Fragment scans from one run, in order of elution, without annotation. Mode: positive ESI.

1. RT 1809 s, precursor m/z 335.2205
- DOMINANT (above 30% of base peak): 104.1113, 335.2165
- INTERMEDIATE (10-30%): 81.9096, 95.0879, 105.0999, 118.8648, 121.0979, 162.9429, 184.0719, 187.1311, 191.9890, 195.9223, 223.0902, 232.1217, 237.1180, 269.2233, 273.1302, 280.2736, 290.8944, 292.8720, 294.9110, 296.2343, 302.3003, 329.3302, 333.2018, 333.3307
- MINOR (below 10%): 221.1279, 304.1393

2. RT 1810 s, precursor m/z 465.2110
- DOMINANT (above 30% of base peak): 155.0129, 401.1626, 419.1722, 442.1936, 460.2075
- INTERMEDIATE (10-30%): 183.0157, 184.0700, 218.9947, 222.0813, 224.8882, 238.0070, 256.9681, 259.0031, 282.2850, 311.1583, 326.7329, 337.0705, 339.2320, 365.2076, 366.0404, 373.1333, 383.1605, 383.2087, 402.1773, 417.1643, 420.1822, 423.1982, 424.1832, 427.2463, 429.3785, 437.1859, 437.2407, 443.1872, 444.9665, 445.2161, 463.3121

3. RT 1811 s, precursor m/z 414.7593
- DOMINANT (above 30% of base peak): 107.0850, 119.0842, 133.0631, 135.8700, 136.9303, 157.1025, 159.1182, 172.9523, 184.0719, 210.9598, 228.9839, 237.0414, 257.0159, 275.1197, 275.1461, 279.1426, 327.2185, 329.1137, 333.1455, 339.1038, 339.2210, 345.2331, 356.2136, 365.0289, 396.1769, 398.7662, 398.8496, 405.9795, 412.1624, 414.7540
- INTERMEDIATE (10-30%): 111.1152, 117.0804, 182.1610, 240.0426, 369.3509, 390.1352

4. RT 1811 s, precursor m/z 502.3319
- DOMINANT (above 30% of base peak): 93.0758, 130.9994, 136.9292, 136.9874, 163.1171, 190.0345, 210.9724, 236.0656, 249.0717, 289.0654, 308.9016, 320.1442, 323.2263, 335.1961, 342.8499, 377.2903, 396.1610, 398.1747, 419.1724, 420.1880, 420.2207, 421.3222, 422.1392, 428.1759, 438.2186, 455.7145, 457.2358, 463.1665, 466.5500, 470.7222, 484.2120, 484.2776, 492.1881, 492.2190, 497.1577, 500.2722

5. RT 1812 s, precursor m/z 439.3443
- DOMINANT (above 30% of base peak): 47.0327, 163.0716, 180.9580, 185.0991, 191.1826, 209.0531, 252.7455, 257.1694, 275.0541, 280.2473, 282.9407, 303.0724, 317.1906, 320.8995, 335.2221, 355.1938, 358.1461, 359.0576, 371.1638, 381.9838, 390.8432, 397.2114, 403.6910, 404.9988, 405.1589, 406.1324, 406.6817, 407.1992, 408.0030, 409.0114, 415.1605, 415.7808, 419.0560, 437.1924, 437.2431, 437.6989

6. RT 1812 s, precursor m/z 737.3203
- DOMINANT (above 30% of base peak): 129.0560, 139.0743, 229.0354, 229.8368, 248.9716, 280.1508, 309.0002, 313.0034, 316.9923, 341.3003, 341.3251, 369.2253, 373.0416, 382.1510, 397.0726, 423.1865, 425.3250, 434.0323, 439.1482, 477.3130, 478.3178, 504.7511, 523.1761, 579.7650, 617.9141, 637.9141, 677.1295, 688.5114, 692.8657, 708.5920, 718.7672, 722.0075, 733.8399, 733.9584, 735.5057, 737.3212

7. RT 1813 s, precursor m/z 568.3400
- DOMINANT (above 30% of base peak): 104.1074, 105.1103, 125.0018, 155.1097, 184.0737, 185.0802, 210.1416, 273.8416, 285.2943, 289.1505, 293.9082, 299.2791, 332.2282, 342.2542, 350.0956, 351.2064, 360.8388, 361.8672, 371.1631, 373.1518, 402.1700, 425.6656, 426.3307, 428.8230, 429.1526, 451.9485, 457.4535, 489.9059, 493.4827, 508.2337, 522.7289, 548.0759, 548.9377, 549.2079, 566.3137, 568.3401

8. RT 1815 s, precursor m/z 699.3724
- DOMINANT (above 30% of base peak): 439.3394
- INTERMEDIATE (10-30%): 104.1114, 109.1014, 131.1021, 141.0823, 147.8206, 165.1635, 173.0805, 185.7924, 274.1345, 277.8780, 303.3494, 332.1665, 339.8005, 353.3033, 371.1636, 395.3177, 436.2063, 440.3458, 441.3405, 502.3321, 524.1075, 550.2991, 558.2924, 558.7436, 568.8357, 608.7670, 610.9528, 633.2007, 643.2652, 651.0572, 673.3411, 676.7051, 678.4603, 680.1554, 694.6888

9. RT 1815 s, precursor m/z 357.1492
- DOMINANT (above 30% of base peak): 105.0654, 121.1112, 150.9858, 158.0414, 178.0534, 185.9714, 216.0937, 220.1002, 227.0981, 240.9807, 242.0656, 269.9290, 288.9103, 316.0652, 323.0087, 324.1607, 332.3079, 332.7468, 337.1147, 357.1468
- INTERMEDIATE (10-30%): 118.9951, 194.9077, 200.1404, 212.9273, 230.9327, 248.9433, 295.1950, 295.2668, 307.8975, 313.2943, 320.8532, 321.8592, 328.8796, 337.2097, 338.3356, 349.3256

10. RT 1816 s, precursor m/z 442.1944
- DOMINANT (above 30% of base peak): 135.1152, 154.9411, 172.1187, 184.0728, 207.9758, 213.0605, 250.1023, 251.9995, 271.9224, 289.0858, 291.0742, 297.0051, 304.8995, 319.0846, 319.9130, 325.3754, 342.1322, 353.0075, 357.8672, 364.1859, 371.1612, 381.1674, 384.3699, 394.6503, 398.8735, 399.1538, 401.1597, 402.0298, 404.8462, 406.2240, 418.8112, 419.1778, 423.1778, 424.1808, 436.8914, 437.2005

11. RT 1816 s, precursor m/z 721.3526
- DOMINANT (above 30% of base peak): 283.0183, 341.0992, 371.1535, 439.3412, 461.3224, 619.3578, 640.7949, 662.6070, 675.7267, 721.3603
- INTERMEDIATE (10-30%): 104.1052, 203.0545, 242.1179, 280.9966, 293.0423, 312.2645, 363.2224, 396.3274, 425.3204, 437.2116, 439.0267, 455.0821, 460.2007, 466.4555, 481.3278, 496.2561, 567.1854, 594.8460, 624.7401, 643.7286, 646.9268, 670.4171, 684.1024, 687.0187, 719.3253, 719.4222

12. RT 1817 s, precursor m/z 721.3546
- DOMINANT (above 30% of base peak): 283.0193, 439.3391, 461.3173, 721.3538
- INTERMEDIATE (10-30%): 138.0510, 138.1398, 149.0538, 184.0719, 189.1062, 190.0866, 191.1273, 203.0575, 237.1578, 263.0842, 308.3090, 313.2794, 352.0702, 362.0217, 371.1523, 395.8602, 400.3605, 408.1464, 445.1238, 462.3261, 481.3058, 487.1926, 579.2614, 581.2209, 603.0771, 613.2499, 617.4090, 622.8225, 666.0108, 705.9990, 716.5336, 719.3261

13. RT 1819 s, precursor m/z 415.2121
- DOMINANT (above 30% of base peak): 117.0761, 119.0863, 120.0910, 133.0678, 222.2444, 236.0809, 242.1118, 317.0081, 356.8446, 371.1628, 372.3808, 373.1764, 384.7054, 384.8693, 398.8577, 404.8463
- INTERMEDIATE (10-30%): 95.0822, 107.0851, 124.9985, 131.0382, 145.1005, 147.0669, 161.1317, 184.0774, 237.1579, 280.1405, 281.1412, 298.9897, 313.2107, 327.8377, 361.4166, 367.0306, 374.1927, 377.9977, 378.2182, 396.1295

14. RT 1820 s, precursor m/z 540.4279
- DOMINANT (above 30% of base peak): 197.0788, 270.2781, 507.4940, 540.4289
- INTERMEDIATE (10-30%): 166.0309, 169.0848, 212.9240, 264.0108, 279.0448, 281.1932, 285.2803, 286.2856, 325.9101, 341.9371, 353.3775, 358.0477, 364.9946, 397.9166, 437.2073, 442.9904, 480.4836, 484.2229, 489.4975, 489.9710, 498.4901, 504.9424, 506.7810, 509.4845, 509.5608, 509.9939, 513.6005, 516.4939, 518.1044, 521.9688, 529.5529, 529.7497

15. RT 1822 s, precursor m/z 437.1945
- DOMINANT (above 30% of base peak): 437.1928
- INTERMEDIATE (10-30%): 95.0821, 125.0073, 194.9879, 211.0966, 260.9078, 283.8878, 297.1147, 301.0600, 305.0661, 312.8938, 325.1063, 329.3842, 355.3843, 367.0037, 368.8693, 371.1035, 372.1569, 385.3452, 387.6562, 387.8206, 388.1537, 389.1457, 390.1547, 396.8936, 397.8639, 400.0500, 401.1806, 406.0475, 408.2025, 414.8883, 418.8436, 419.1825, 422.6704, 430.1742, 434.2056

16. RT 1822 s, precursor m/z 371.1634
- DOMINANT (above 30% of base peak): 313.2000, 371.1626
- INTERMEDIATE (10-30%): 120.8375, 129.0693, 152.1389, 172.9494, 174.9693, 177.0275, 193.0818, 196.9983, 201.8376, 212.9182, 238.9191, 238.9683, 245.9644, 257.2423, 261.8693, 272.2602, 273.2588, 277.9409, 280.2935, 282.0009, 301.1739, 316.9988, 326.0501, 326.3698, 334.0681, 335.0540, 341.2378, 341.8856, 354.8915, 358.3601, 359.2374, 359.2719, 369.2017, 369.3584

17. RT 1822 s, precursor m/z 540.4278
- DOMINANT (above 30% of base peak): 270.2806, 540.4250
- INTERMEDIATE (10-30%): 57.9011, 154.0609, 169.0900, 238.9621, 257.2455, 271.2816, 297.1776, 311.2950, 341.7422, 358.6916, 377.2679, 390.1704, 409.8679, 412.0250, 421.2895, 438.2143, 446.8710, 456.9635, 480.3768, 489.4912, 497.1546, 498.4898, 498.5626, 498.9998, 499.4956, 507.4968, 516.5211, 516.9913, 519.5215
- MINOR (below 10%): 197.0803, 198.0745, 352.9214, 401.8222, 406.5005

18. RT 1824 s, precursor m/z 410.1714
- DOMINANT (above 30% of base peak): 238.9314, 270.9163, 341.2320, 359.2466, 371.1591, 373.1523, 378.0245, 378.1444, 379.3386, 394.0260, 405.1593
- INTERMEDIATE (10-30%): 121.0606, 127.8407, 136.9338, 184.0746, 210.9738, 217.0798, 220.9474, 224.0537, 230.9534, 258.2960, 267.1548, 293.1068, 324.2318, 325.1851, 343.1776, 343.2504, 354.8857, 358.9100, 359.3623, 362.8637, 369.1386, 378.9067, 385.1656, 396.1925, 403.1749

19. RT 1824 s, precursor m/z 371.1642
- DOMINANT (above 30% of base peak): 371.1628
- INTERMEDIATE (10-30%): 101.0614, 143.0949, 152.0212, 154.9433, 161.1355, 164.9614, 176.9402, 195.9194, 209.9481, 214.9692, 217.0799, 258.0053, 269.9384, 277.0265, 284.0488, 312.1801, 315.2237, 322.9153, 329.2003, 335.0574, 342.1542, 345.2885, 345.9060, 350.6795, 352.2605, 354.8875, 355.0353, 359.2521, 362.9419, 369.1445, 369.3638
- MINOR (below 10%): 61.9703, 185.0203, 192.9768, 308.9099

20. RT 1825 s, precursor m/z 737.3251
- DOMINANT (above 30% of base peak): 169.0172, 173.0096, 198.0550, 213.0460, 234.9637, 260.9722, 283.0876, 289.1533, 290.9893, 294.1430, 298.9861, 324.1567, 329.2399, 341.0220, 342.3087, 397.0126, 400.0381, 410.0613, 415.2774, 432.8515, 454.5179, 455.3324, 461.3363, 463.3848, 467.0828, 476.3487, 477.3629, 518.2765, 545.0015, 562.1235, 566.2478, 588.8990, 606.5549, 607.9027, 666.0211, 673.7427

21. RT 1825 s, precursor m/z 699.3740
- DOMINANT (above 30% of base peak): 307.6911, 439.3419, 440.3403, 678.4644
- INTERMEDIATE (10-30%): 70.0280, 99.0401, 129.0603, 137.1387, 141.0018, 170.2035, 212.1499, 243.1557, 249.2537, 258.1267, 267.2614, 302.1689, 308.9099, 337.2749, 339.2869, 341.2991, 369.0642, 372.0473, 395.3131, 410.1177, 412.8410, 428.8305, 442.9360, 489.7554, 531.1744, 537.0720, 608.3687, 614.7086, 625.7247, 656.7424, 662.7160, 691.3629

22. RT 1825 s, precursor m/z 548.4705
- DOMINANT (above 30% of base peak): 89.0109, 219.1742, 249.0779, 270.2773, 387.0730, 409.6626, 518.2811, 518.4758, 529.2327, 548.4639
- INTERMEDIATE (10-30%): 115.8762, 150.9245, 160.1234, 166.0848, 171.1129, 191.1438, 220.1825, 267.2655, 270.1313, 273.1471, 350.8695, 419.1948, 454.8233, 465.0733, 483.9669, 490.6758, 502.8352, 504.7637, 507.7935, 510.1088, 523.1509, 526.1943, 526.5912, 533.4184, 535.0918, 546.2372

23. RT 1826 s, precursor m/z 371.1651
- DOMINANT (above 30% of base peak): 371.1617
- INTERMEDIATE (10-30%): 95.0860, 214.9198, 225.0493, 254.2875, 317.0451, 323.2229, 336.7822, 339.1149, 340.8679, 341.2354, 342.0808, 359.2420, 361.7608, 369.3038
- MINOR (below 10%): 99.0421, 140.9806, 187.9729, 206.1927, 208.9580, 232.8496, 274.8922, 274.9713, 296.8749, 308.9136, 314.8391, 316.0636, 324.1927, 327.1970, 334.8905, 338.1889, 347.2058, 348.0587, 351.2013, 369.1638, 369.3448

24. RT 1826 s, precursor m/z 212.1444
- DOMINANT (above 30% of base peak): 116.9707, 144.9975, 155.9231, 166.1464, 171.1156, 172.9678, 175.9680, 176.9799, 180.1320, 182.9200, 183.0857, 184.1125, 184.9584, 191.0916, 191.9380, 192.9631, 194.9144, 203.8177, 208.9321, 209.9482
- MINOR (below 10%): 198.8985

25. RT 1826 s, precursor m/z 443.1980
- DOMINANT (above 30% of base peak): 155.0129, 182.9861, 250.1873, 342.0293, 342.9274, 350.6945, 365.1492, 366.8516, 376.8077, 383.1613, 394.1566, 396.9969, 397.3616, 401.1654, 407.9377, 410.1823, 415.0101, 419.1747, 420.1958, 424.1842, 437.1814
- INTERMEDIATE (10-30%): 300.8808, 303.1794, 341.3014, 362.8587, 376.1593, 392.6536, 395.1761, 402.1615, 405.1705, 407.9738, 421.6731, 425.8211, 427.3328, 438.1854, 441.3763

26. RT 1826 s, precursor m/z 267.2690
- DOMINANT (above 30% of base peak): 100.9915, 107.0954, 132.0460, 135.0791, 150.9710, 153.9796, 160.0504, 168.9319, 169.0527, 178.0611, 180.0162, 185.1016, 191.0394, 194.1335, 197.9655, 201.9536, 203.0276, 206.2042, 212.1455, 213.1506, 219.8522, 221.9184, 226.9180, 227.0852, 227.1728, 227.2447, 230.9264, 232.9286, 234.1626, 236.0836, 237.0844, 245.0545, 245.0888, 246.0944, 246.9825, 265.1778

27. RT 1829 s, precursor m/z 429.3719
- DOMINANT (above 30% of base peak): 108.9973, 119.0904, 136.9338, 149.0464, 155.0128, 184.9688, 220.9504, 261.0524, 271.2798, 285.0082, 297.1146, 298.3157, 301.8991, 304.9966, 308.9937, 310.0785, 310.1415, 311.2934, 312.8713, 351.1264, 357.1374, 364.9147, 377.0263, 382.7259, 387.0376, 387.1545, 393.1736, 399.9982, 401.6741, 405.1602, 409.0870, 409.1755, 410.0933, 417.9901, 426.2158, 427.1720

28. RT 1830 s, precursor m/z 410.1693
- DOMINANT (above 30% of base peak): 119.0861, 136.9326, 154.0313, 264.2663, 267.1777, 281.9109, 298.9883, 311.1548, 324.2247, 327.0278, 354.0771, 361.0082, 366.3678, 370.1655, 371.1598, 383.6800, 386.0188, 387.4527, 388.8908, 397.1395, 398.8417
- INTERMEDIATE (10-30%): 154.9386, 189.0460, 272.8842, 313.2704, 332.8406, 337.8779, 341.2405, 344.1844, 352.8618, 353.2916, 359.2498, 361.6548, 364.8504, 372.1601, 385.0147

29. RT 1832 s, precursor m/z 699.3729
- DOMINANT (above 30% of base peak): 439.3384
- INTERMEDIATE (10-30%): 109.1012, 110.8973, 267.2590, 281.0332, 281.1333, 290.0740, 322.9117, 327.2940, 367.3163, 368.4532, 371.1558, 371.2003, 373.1563, 393.0871, 395.3183, 413.7993, 437.1888, 440.3541, 443.0407, 466.0775, 466.2965, 604.2108, 615.2463, 645.0563, 652.3878, 665.7593, 666.7758, 674.3056, 677.9827, 681.3480
- MINOR (below 10%): 535.6072, 587.2592, 655.2498, 657.5684, 686.0962

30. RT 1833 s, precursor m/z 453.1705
- DOMINANT (above 30% of base peak): 88.9846, 282.8298, 285.2869, 304.0802, 341.3525, 359.2426, 365.1693, 371.1485, 402.0414, 405.1684, 412.1823, 421.7303, 431.8463, 450.1817, 453.1678
- INTERMEDIATE (10-30%): 154.9410, 283.8777, 312.3556, 329.8391, 341.2289, 342.2350, 356.9194, 364.9565, 380.9691, 382.9282, 385.2085, 394.7132, 397.6547, 409.2157, 419.6661, 419.7721, 433.2652, 436.3882, 438.4806, 450.3210, 451.3979

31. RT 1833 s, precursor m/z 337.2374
- DOMINANT (above 30% of base peak): 107.0788, 147.1777, 166.9959, 189.1307, 195.0878, 197.2412, 246.0891, 269.0110, 313.2139, 319.7455, 324.9018, 329.0774, 335.2178, 337.2344
- INTERMEDIATE (10-30%): 98.8976, 191.0420, 193.0845, 213.9206, 233.0680, 245.0667, 254.8743, 256.8914, 267.9421, 270.9097, 278.9298, 280.8097, 285.2063, 309.1755, 312.9429, 314.9234, 316.0468, 317.2042, 319.8843, 328.0247, 329.2145

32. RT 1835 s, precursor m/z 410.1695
- DOMINANT (above 30% of base peak): 138.9896, 157.0076, 183.9180, 201.0442, 207.8838, 313.8336, 334.6608, 341.2295, 351.9616, 353.2913, 357.0208, 359.2566, 368.8653, 371.1606, 382.6985
- INTERMEDIATE (10-30%): 225.1177, 264.2725, 287.1645, 311.9409, 314.8810, 324.2245, 327.1966, 332.8512, 334.9979, 336.8839, 339.8767, 340.2289, 341.9799, 359.9279, 362.2485, 372.1492, 387.1509, 394.0140, 399.0399, 404.2897, 405.1674

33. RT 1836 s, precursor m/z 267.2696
- DOMINANT (above 30% of base peak): 100.9734, 105.0693, 107.0871, 108.0524, 110.9742, 112.9865, 128.9856, 133.0516, 140.9851, 141.0324, 156.9528, 157.0151, 169.0490, 180.1131, 181.0700, 185.1447, 188.9392, 191.0365, 194.1306, 198.9403, 199.9234, 201.0809, 212.1410, 214.9341, 216.9215, 221.1100, 221.1485, 221.9241, 225.0043, 227.0856, 236.0916, 237.1055, 245.0760, 246.9853, 247.0822, 247.1760

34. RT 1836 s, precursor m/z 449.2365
- DOMINANT (above 30% of base peak): 176.0469, 258.9965, 269.9938, 323.2249, 360.8682, 362.1539, 365.1465, 383.1638, 387.1393, 388.1535, 390.1074, 401.1652, 412.6791, 416.3844, 419.1760, 419.5153, 420.1977, 423.1652, 426.3379, 428.1680, 432.5120, 433.6917, 437.1917, 442.1898
- INTERMEDIATE (10-30%): 149.0974, 221.0509, 269.9219, 313.0520, 331.0865, 355.0356, 363.8478, 401.6706, 409.2036, 424.0002, 424.0330, 433.0209

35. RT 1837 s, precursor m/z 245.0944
- DOMINANT (above 30% of base peak): 98.9747, 130.9902, 135.0794, 147.1174, 154.0510, 162.1177, 165.0865, 169.0518, 172.0924, 178.0569, 189.1361, 194.1342, 198.1402, 202.9438, 204.1398, 211.2150, 212.1445, 212.1845, 218.0772, 221.1504, 222.9505, 227.0946, 235.9523, 236.0878, 241.1006
- INTERMEDIATE (10-30%): 136.0879, 159.0178, 192.1376, 203.1366, 215.1178, 222.0337, 227.9436, 231.1105, 237.2587, 239.1154, 239.8237

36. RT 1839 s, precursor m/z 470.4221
- DOMINANT (above 30% of base peak): 180.0171, 340.2217, 405.1548, 406.0154, 423.1705, 449.1998, 470.4245
- INTERMEDIATE (10-30%): 116.0518, 119.0860, 154.9806, 222.0190, 238.9560, 243.2487, 279.7310, 291.0334, 317.0023, 322.8473, 331.8724, 332.8950, 349.1020, 367.1397, 369.1367, 377.2709, 383.1697, 408.2117, 424.1725, 427.3242, 428.8427, 438.1935, 441.1670, 451.1382, 452.2732, 460.1451, 460.2219, 467.7234, 467.7535

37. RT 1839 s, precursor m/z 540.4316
- DOMINANT (above 30% of base peak): 137.1317, 169.0827, 270.2758, 311.2494, 365.1302, 369.7561, 376.1668, 385.1578, 406.1878, 414.1999, 414.7830, 416.7255, 431.1441, 478.1822, 478.5215, 484.1243, 496.1141, 498.1585, 498.4939, 498.7180, 499.0085, 507.4985, 508.0110, 510.1536, 516.4939, 516.6747, 518.4122, 519.0057, 524.1021, 540.4259
- INTERMEDIATE (10-30%): 140.9805, 444.2974, 493.0753, 497.1624, 510.4771, 515.1317

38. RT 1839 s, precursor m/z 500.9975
- DOMINANT (above 30% of base peak): 203.0289, 264.2726, 365.1495, 373.7404, 423.1408, 460.9603, 469.1095, 469.6646, 478.3910, 479.2179, 499.1664
- INTERMEDIATE (10-30%): 193.0016, 211.0937, 215.0479, 219.1330, 228.9749, 243.0223, 262.9648, 283.0105, 316.0717, 356.8707, 361.9195, 383.0968, 396.7351, 398.7740, 409.8477, 410.1659, 412.9985, 420.1839, 422.1554, 433.1908, 437.1324, 477.2693, 490.6801, 493.7292, 497.8123

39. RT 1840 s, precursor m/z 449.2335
- DOMINANT (above 30% of base peak): 401.1683, 403.1947, 419.1770, 420.1782
- INTERMEDIATE (10-30%): 136.9268, 154.9459, 236.9861, 299.8980, 310.2185, 323.2511, 325.9853, 341.2328, 365.1530, 369.1394, 385.2318, 392.1606, 402.1748, 403.1648, 405.1609, 406.1715, 410.1536, 410.2543, 411.1371, 413.1681, 414.8800, 416.0273, 417.3508, 417.9361, 426.1202, 426.1917, 427.1185, 436.3300, 438.3098, 439.1930, 442.1918, 447.2493

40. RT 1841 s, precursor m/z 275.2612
- DOMINANT (above 30% of base peak): 109.0990, 141.0205, 147.0306, 152.9470, 160.0603, 163.0052, 176.9374, 180.9469, 185.1095, 186.9242, 188.9665, 190.9402, 191.0199, 200.9484, 212.9152, 218.9121, 233.9220, 235.9532, 236.0898, 238.9835, 239.9038, 239.9377, 247.9991, 248.9396, 249.0244, 252.9632, 258.9196
- INTERMEDIATE (10-30%): 135.1244, 162.9392, 203.9367, 227.0196, 230.9322, 232.9283, 251.9424, 257.2422, 273.1640

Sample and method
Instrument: maXis
Dose: 2 mg per 100 uL
Run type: medium control
Material: plant feed
Study: Autism MIA mouse model 20140808
Repository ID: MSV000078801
